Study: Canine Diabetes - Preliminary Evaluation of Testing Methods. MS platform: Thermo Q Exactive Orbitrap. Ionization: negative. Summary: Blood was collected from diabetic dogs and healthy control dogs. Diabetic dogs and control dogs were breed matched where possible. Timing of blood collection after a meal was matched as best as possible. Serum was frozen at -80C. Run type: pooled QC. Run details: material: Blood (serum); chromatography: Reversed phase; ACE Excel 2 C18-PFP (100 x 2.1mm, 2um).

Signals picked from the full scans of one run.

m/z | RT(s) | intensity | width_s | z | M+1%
112.9990 | 16 | 2.2e5 | 32 | - | -
88.9654 | 18 | 1.6e5 | 12 | - | -
92.0250 | 19 | 1.9e5 | 4 | - | -
92.0066 | 19 | 1.7e5 | 5 | - | -
92.0066 | 21 | 1.7e5 | 4 | - | -
89.0095 | 22 | 1.7e5 | 4 | - | -
84.9903 | 22 | 1.7e5 | 30 | - | -
89.0100 | 26 | 1.7e5 | 2 | - | -
88.9656 | 27 | 1.8e5 | 3 | - | -
228.9599 | 29 | 2.0e5 | 30 | - | -
312.9425 | 29 | 1.9e5 | 29 | - | -
201.9686 | 30 | 1.0e5 | 29 | - | -
92.0066 | 30 | 1.9e5 | 7 | - | -
92.0250 | 30 | 1.0e5 | 8 | - | -
202.9413 | 31 | 1.6e5 | 28 | - | -
75.0082 | 31 | 9.6e4 | 3 | - | -
178.9834 | 31 | 2.2e5 | 30 | - | -
90.9920 | 31 | 3.8e5 | 32 | - | -
92.0066 | 32 | 1.9e5 | 2 | - | -
87.0084 | 32 | 2.7e5 | 32 | - | -
134.9939 | 32 | 1.3e5 | 27 | - | -
118.9986 | 33 | 4.7e5 | 31 | - | -
133.0143 | 33 | 1.1e5 | 28 | - | -
186.9648 | 33 | 1.2e5 | 29 | - | -
75.0082 | 33 | 9.5e4 | 6 | - | -
298.9166 | 34 | 1.7e5 | 30 | - | -
418.9028 | 34 | 1.3e5 | 28 | - | -
257.8190 | 34 | 9.5e4 | 2 | - | -
255.8220 | 34 | 9.4e4 | 2 | - | -
89.0110 | 34 | 1.2e5 | 4 | - | -
205.8396 | 34 | 1.0e5 | 2 | - | -
207.8366 | 34 | 9.9e4 | 2 | - | -
164.8360 | 34 | 3.4e5 | 2 | - | -
170.8333 | 34 | 1.2e5 | 1 | - | -
170.8709 | 35 | 4.8e5 | 3 | - | -
172.8678 | 35 | 2.9e5 | 3 | - | -
126.8811 | 35 | 2.6e5 | 3 | - | -
128.8782 | 35 | 1.6e5 | 3 | - | -
164.9272 | 35 | 6.3e5 | 4 | - | -
166.9243 | 35 | 1.9e5 | 4 | - | -
208.9170 | 36 | 1.1e5 | 4 | - | -
374.8989 | 36 | 2.1e5 | 2 | 1 | 18
96.9693 | 36 | 1.8e5 | 2 | - | -
202.9685 | 36 | 1.6e5 | 4 | - | -
508.8860 | 36 | 1.5e5 | 3 | 1 | 25
524.8636 | 36 | 1.3e5 | 3 | - | -
390.8770 | 36 | 1.2e5 | 3 | - | -
284.9048 | 36 | 1.1e5 | 2 | 2 | 18
398.8832 | 36 | 9.2e4 | 2 | 1 | 35
402.9168 | 36 | 6.3e5 | 2 | 1 | 34
302.8983 | 36 | 5.2e5 | 3 | - | -
270.9433 | 36 | 4.7e5 | 3 | 1 | 30
246.9583 | 36 | 4.3e5 | 3 | 1 | 20
330.9095 | 36 | 3.7e5 | 3 | 1 | 18
128.9679 | 36 | 1.9e5 | 3 | 1 | 16
432.8552 | 36 | 9.6e4 | 2 | - | -
418.8935 | 36 | 7.4e5 | 2 | 1 | 24
148.9497 | 36 | 5.3e5 | 3 | 1 | 14
434.8699 | 36 | 3.2e5 | 2 | 1 | 10
216.9295 | 36 | 2.9e5 | 3 | 1 | 3
416.8790 | 36 | 2.5e5 | 2 | 1 | 22
400.9019 | 36 | 2.4e5 | 2 | 1 | 41
346.8882 | 36 | 2.0e5 | 3 | - | -
264.9264 | 36 | 1.9e5 | 2 | 1 | 23
386.9403 | 36 | 1.5e5 | 2 | - | -
532.8764 | 36 | 1.2e5 | 2 | 1 | 31
546.8380 | 36 | 1.1e5 | 2 | - | -
548.8535 | 36 | 1.1e5 | 2 | 1 | 25
278.9075 | 37 | 2.6e5 | 3 | 1 | 16
178.9490 | 37 | 2.4e5 | 3 | - | -
530.8628 | 37 | 1.1e5 | 2 | - | -
372.9013 | 37 | 3.4e5 | 1 | - | -
486.8844 | 37 | 1.9e5 | 1 | 1 | 20
244.9638 | 37 | 1.6e5 | 2 | - | -
470.9057 | 37 | 1.4e5 | 1 | 1 | 41
338.9310 | 37 | 1.3e5 | 2 | - | -
502.8602 | 37 | 9.7e4 | 1 | - | -
240.9279 | 37 | 7.0e5 | 1 | - | -
356.9241 | 37 | 6.3e5 | 1 | 1 | 19
178.9772 | 37 | 3.7e5 | 1 | - | -
354.9085 | 37 | 2.9e5 | 1 | 1 | 20
340.9463 | 37 | 2.1e5 | 1 | 1 | 30
222.9349 | 37 | 2.0e5 | 1 | - | -
284.9176 | 37 | 1.9e5 | 1 | - | -
268.9400 | 37 | 1.7e5 | 1 | - | -
370.8865 | 37 | 1.7e5 | 1 | - | -
422.8969 | 37 | 1.6e5 | 1 | - | -
286.9340 | 37 | 1.5e5 | 1 | - | -
206.9728 | 37 | 1.5e5 | 1 | - | -
330.9242 | 37 | 1.1e5 | 1 | - | -
232.9145 | 37 | 1.0e5 | 1 | - | -
438.8729 | 37 | 1.0e5 | 1 | - | -
554.8711 | 37 | 1.0e5 | 1 | - | -
328.9070 | 37 | 9.5e4 | 1 | - | -
308.9154 | 37 | 4.8e5 | 1 | - | -
292.9372 | 37 | 3.5e5 | 1 | 1 | 19
440.8894 | 37 | 3.3e5 | 1 | - | -
376.9026 | 37 | 3.0e5 | 1 | - | -
492.9004 | 37 | 2.7e5 | 1 | - | -
508.8780 | 37 | 2.3e5 | 1 | - | -
